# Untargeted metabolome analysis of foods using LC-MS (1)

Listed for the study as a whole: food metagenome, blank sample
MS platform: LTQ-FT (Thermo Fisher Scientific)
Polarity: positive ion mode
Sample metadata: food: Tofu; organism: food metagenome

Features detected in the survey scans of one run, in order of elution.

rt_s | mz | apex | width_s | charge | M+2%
3721 | 331.102 | 1.8e5 | 20 | 1 | -
3728 | 1053.527 | 1.9e5 | 22 | 1 | 20
3745 | 1029.527 | 5.0e6 | 18 | 1 | 21
3755 | 973.500 | 6.4e5 | 17 | 1 | 24
3755 | 1068.839 | 1.8e5 | 19 | 1 | -
3757 | 1101.547 | 5.8e5 | 31 | 1 | 26
3765 | 957.505 | 3.2e5 | 32 | 1 | 27
3772 | 271.060 | 1.8e6 | 20 | 1 | 2
3786 | 1275.600 | 7.5e6 | 22 | 1 | 26
3786 | 1276.102 | 5.3e6 | 22 | 2 | -
3786 | 504.171 | 2.9e5 | 22 | 1 | -
3786 | 1284.113 | 2.1e5 | 22 | 2 | -
3786 | 1115.546 | 1.7e5 | 18 | 2 | -
3789 | 813.463 | 5.0e6 | 22 | 1 | 14
3789 | 945.505 | 1.4e6 | 26 | 1 | 17
3789 | 638.805 | 9.8e5 | 22 | 2 | -
3789 | 955.489 | 7.1e5 | 22 | 1 | -
3789 | 331.102 | 4.4e5 | 29 | 1 | -
3793 | 646.817 | 2.5e5 | 33 | 2 | -
3820 | 899.464 | 4.0e5 | 17 | 1 | 17
3820 | 1031.507 | 1.8e5 | 17 | 1 | 19
3824 | 957.506 | 1.2e6 | 17 | 1 | -
3830 | 941.511 | 2.3e6 | 15 | 1 | 19
3833 | 1073.556 | 1.9e5 | 20 | 1 | 19
3835 | 999.518 | 1.1e6 | 16 | 1 | 21
3840 | 1122.555 | 2.0e5 | 12 | 2 | -
3843 | 1246.100 | 1.1e6 | 15 | 2 | -
3843 | 623.801 | 3.2e5 | 19 | 2 | -
3843 | 331.103 | 2.0e5 | 19 | 1 | -
3845 | 1245.599 | 2.6e6 | 17 | 1 | 25
3845 | 783.455 | 1.5e6 | 19 | 1 | 13
3845 | 915.499 | 3.5e5 | 21 | 1 | 17
3852 | 959.521 | 2.9e7 | 23 | 1 | 17
3871 | 1029.528 | 4.3e5 | 15 | 1 | 24
3885 | 1085.555 | 1.8e5 | 42 | 1 | 26
3889 | 925.481 | 2.8e5 | 19 | 1 | 19
3896 | 1073.554 | 3.5e5 | 17 | 1 | 22
3902 | 883.470 | 5.0e5 | 15 | 1 | 16
3902 | 1029.530 | 2.3e5 | 19 | 1 | -
3902 | 1045.557 | 2.1e5 | 13 | 1 | 19
3904 | 1057.561 | 1.7e6 | 24 | 1 | 22
3915 | 635.417 | 8.4e5 | 18 | 1 | 9
3915 | 781.476 | 4.5e5 | 25 | 1 | 14
3915 | 925.519 | 4.5e5 | 21 | 1 | 17
3915 | 599.396 | 3.2e5 | 21 | 1 | 10
3915 | 605.443 | 1.8e5 | 20 | 1 | -
3915 | 441.374 | 1.7e5 | 23 | 1 | -
3917 | 929.514 | 2.0e6 | 19 | 1 | 18
3917 | 617.407 | 5.7e5 | 21 | 1 | 8
3934 | 927.548 | 1.7e5 | 19 | - | -
3936 | 952.342 | 3.1e5 | 18 | - | -
3936 | 943.861 | 3.0e5 | 30 | - | -
3936 | 944.245 | 2.4e5 | 26 | - | -
3936 | 944.040 | 2.1e5 | 28 | - | -
3936 | 943.087 | 2.1e5 | 26 | - | -
3936 | 944.938 | 1.8e5 | 26 | - | -
3936 | 935.854 | 1.7e5 | 16 | - | -
3939 | 943.524 | 9.8e7 | 26 | 1 | 16
3939 | 797.475 | 1.9e6 | 19 | 1 | 13
3939 | 943.301 | 8.4e5 | 26 | - | -
3939 | 961.340 | 5.3e5 | 15 | - | -
3939 | 926.360 | 5.1e5 | 15 | - | -
3939 | 1089.595 | 4.8e5 | 26 | 1 | 24
3939 | 934.867 | 3.7e5 | 15 | - | -
3939 | 942.526 | 3.0e5 | 26 | - | -
3939 | 943.174 | 2.9e5 | 28 | - | -
3942 | 943.951 | 3.0e5 | 26 | - | -
3942 | 944.842 | 1.8e5 | 19 | - | -
3960 | 929.515 | 5.9e5 | 19 | 1 | 19
3962 | 911.506 | 2.8e5 | 15 | 1 | 22
3969 | 1013.533 | 2.6e6 | 19 | 1 | 20
3976 | 795.453 | 1.6e5 | 18 | 1 | -
4007 | 899.499 | 4.3e5 | 17 | 1 | 16
4019 | 1027.549 | 4.5e5 | 19 | 1 | -
4022 | 957.506 | 3.6e6 | 16 | 1 | 18
4033 | 1029.527 | 1.7e6 | 18 | 1 | 20
4060 | 913.512 | 3.5e7 | 21 | 1 | 17
4060 | 767.461 | 2.7e6 | 21 | 1 | 13
4060 | 635.417 | 2.0e6 | 23 | 1 | 10
4060 | 617.406 | 1.4e6 | 25 | 1 | 9
4060 | 781.476 | 1.1e6 | 23 | 1 | 13
4060 | 599.396 | 7.1e5 | 23 | 1 | 9
4060 | 895.510 | 6.7e5 | 25 | 1 | 22
4060 | 737.486 | 6.0e5 | 23 | 1 | 11
4060 | 423.363 | 3.2e5 | 23 | 1 | -
4060 | 763.466 | 1.7e5 | 23 | 1 | 18
4062 | 605.443 | 7.4e5 | 23 | 1 | 8
4062 | 441.373 | 5.1e5 | 23 | 1 | 6
4062 | 1059.578 | 4.6e5 | 19 | 1 | 19
4062 | 459.384 | 1.9e5 | 23 | - | -
4080 | 911.503 | 1.7e5 | 19 | 1 | -
4090 | 1029.529 | 1.0e6 | 18 | 1 | 21
4094 | 983.523 | 4.3e5 | 17 | 1 | 21
4108 | 941.511 | 2.1e7 | 19 | 1 | 18
4108 | 795.457 | 2.4e5 | 17 | 1 | -
4114 | 1085.558 | 1.4e7 | 20 | 1 | 22
4120 | 797.322 | 3.7e5 | 21 | - | -
4123 | 797.469 | 2.9e7 | 21 | 1 | 13
4126 | 779.461 | 1.9e5 | 18 | 1 | 11
4132 | 867.477 | 1.8e5 | 18 | 1 | 17
4152 | 987.516 | 2.2e5 | 20 | 1 | 18
4163 | 883.468 | 1.7e5 | 15 | 1 | 16
4180 | 907.509 | 2.0e5 | 24 | 1 | 22
4183 | 1070.059 | 3.3e6 | 18 | 1 | 4
4183 | 761.449 | 6.7e5 | 22 | 1 | 12
4183 | 743.438 | 4.5e5 | 22 | 1 | 12
4183 | 567.406 | 2.8e5 | 22 | 1 | 8
4189 | 1055.547 | 8.7e5 | 17 | 1 | 21
4208 | 1069.553 | 5.5e7 | 27 | 1 | 21
4208 | 1215.624 | 3.8e5 | 24 | 1 | 26
4211 | 923.506 | 4.1e6 | 21 | 1 | 19
4213 | 1070.288 | 3.2e5 | 27 | - | -
4213 | 1069.872 | 2.7e5 | 14 | - | -
4213 | 1070.103 | 2.1e5 | 19 | 1 | -
4219 | 767.461 | 3.1e6 | 25 | 1 | 14
4228 | 1085.555 | 4.6e5 | 20 | 1 | 25
4242 | 1055.546 | 3.0e5 | 21 | 1 | 27
4246 | 911.502 | 4.8e6 | 19 | 1 | 17
4246 | 633.400 | 3.4e5 | 19 | 1 | -
4246 | 765.443 | 3.4e5 | 19 | 1 | -
4246 | 615.390 | 2.6e5 | 19 | 1 | -
4246 | 779.459 | 1.7e5 | 19 | 1 | 15
4257 | 679.325 | 2.8e5 | 18 | 2 | -
4274 | 1025.530 | 1.7e5 | 18 | 1 | 37
4286 | 1155.560 | 8.4e5 | 18 | 1 | 24
4296 | 795.452 | 2.6e6 | 21 | 1 | 14
4303 | 1070.562 | 1.2e6 | 23 | - | -
4325 | 761.449 | 1.7e6 | 23 | 1 | 13
4325 | 743.438 | 1.2e6 | 23 | 1 | 14
4325 | 567.405 | 7.9e5 | 23 | 1 | 11
4325 | 731.475 | 6.0e5 | 23 | 1 | 13
4325 | 725.428 | 4.2e5 | 23 | 1 | 16
4325 | 863.518 | 2.8e5 | 23 | 1 | 16
4325 | 1185.607 | 2.1e5 | 18 | 1 | 22
4327 | 1039.549 | 2.0e7 | 27 | 1 | 19
4327 | 1040.050 | 6.9e6 | 23 | 2 | -
4327 | 893.491 | 1.6e6 | 18 | 1 | 19
4327 | 1042.559 | 8.5e5 | 27 | 1 | 6
4327 | 907.508 | 6.0e5 | 23 | 1 | 15
4327 | 1046.557 | 4.3e5 | 27 | 2 | -
4327 | 585.415 | 3.0e5 | 23 | 1 | 14
4327 | 1021.538 | 2.3e5 | 27 | 1 | 20
4327 | 626.442 | 2.0e5 | 23 | 1 | -
4329 | 404.207 | 6.0e5 | 22 | 1 | 4
4329 | 387.180 | 3.0e5 | 22 | 1 | -
4346 | 1155.563 | 4.0e5 | 20 | 1 | 25
4380 | 987.511 | 4.4e5 | 17 | 1 | 18
4386 | 253.085 | 1.1e7 | 25 | 1 | 2
4386 | 505.163 | 3.5e6 | 21 | 1 | 8
4403 | 765.439 | 8.2e5 | 19 | 1 | 14
4438 | 923.498 | 1.8e7 | 21 | 1 | 16
4438 | 924.007 | 2.1e5 | 21 | 1 | -
4459 | 1039.549 | 2.9e5 | 21 | 1 | 22
4464 | 1111.568 | 2.1e5 | 20 | 1 | 21
4481 | 971.521 | 4.1e6 | 16 | 1 | 18
4526 | 893.489 | 6.4e6 | 21 | 1 | 15
4526 | 893.992 | 1.3e6 | 19 | 1 | 3
4526 | 761.449 | 2.5e5 | 23 | 1 | 13
4526 | 743.437 | 2.2e5 | 23 | 1 | 13
4526 | 567.405 | 2.0e5 | 21 | 1 | 8
4585 | 635.414 | 6.7e5 | 19 | 1 | 10
4585 | 617.404 | 3.2e5 | 22 | 1 | 10
4613 | 985.535 | 1.7e5 | 20 | 1 | 19
4638 | 941.508 | 8.4e5 | 21 | 1 | 19
4711 | 825.461 | 3.9e5 | 21 | 1 | 14
4751 | 478.292 | 1.6e5 | 22 | 1 | 5
4840 | 478.292 | 9.9e5 | 26 | 1 | 5
4930 | 761.446 | 5.0e5 | 21 | 1 | 13
4930 | 743.435 | 2.2e5 | 24 | 1 | 16
5134 | 454.292 | 1.0e6 | 27 | 1 | 4
5233 | 279.232 | 2.3e5 | 38 | 1 | -
5294 | 480.308 | 2.2e5 | 33 | 1 | 5
5321 | 520.339 | 5.6e5 | 57 | 1 | 6
5379 | 937.514 | 2.7e5 | 21 | 1 | 18
5379 | 954.542 | 1.9e5 | 25 | 1 | 19
5412 | 295.226 | 3.4e5 | 32 | 1 | -
5482 | 295.226 | 3.0e5 | 21 | 1 | -
5871 | 698.520 | 2.3e5 | 113 | 1 | 12
6016 | 870.631 | 1.7e5 | 35 | 1 | 14
6019 | 698.521 | 7.3e5 | 30 | 1 | 22
6019 | 712.539 | 4.8e5 | 30 | 1 | 18
6019 | 703.477 | 2.1e5 | 32 | 1 | 23
6066 | 868.615 | 2.5e5 | 44 | 1 | -
6071 | 280.263 | 3.9e5 | 16 | 1 | -
6082 | 696.501 | 3.1e5 | 44 | 1 | -
6082 | 710.527 | 2.0e5 | 36 | 1 | -
6128 | 680.511 | 2.4e5 | 30 | 1 | -
6139 | 666.604 | 2.8e5 | 21 | 1 | 20
6139 | 937.865 | 1.9e5 | 14 | 1 | 40
6141 | 643.588 | 2.1e5 | 21 | 1 | 18
6158 | 682.527 | 2.1e5 | 30 | 1 | 11
6166 | 696.546 | 2.5e5 | 29 | 1 | 14
6194 | 651.575 | 3.5e5 | 19 | 1 | 21
6194 | 963.862 | 2.5e5 | 19 | 1 | 36
6208 | 694.528 | 7.5e5 | 41 | 1 | -
6208 | 680.511 | 2.7e5 | 44 | 1 | -
6213 | 685.466 | 2.0e5 | 39 | 1 | -
6247 | 692.511 | 4.1e5 | 35 | 1 | -
6295 | 282.279 | 8.7e5 | 14 | 1 | -
6295 | 594.565 | 1.8e5 | 14 | 1 | -
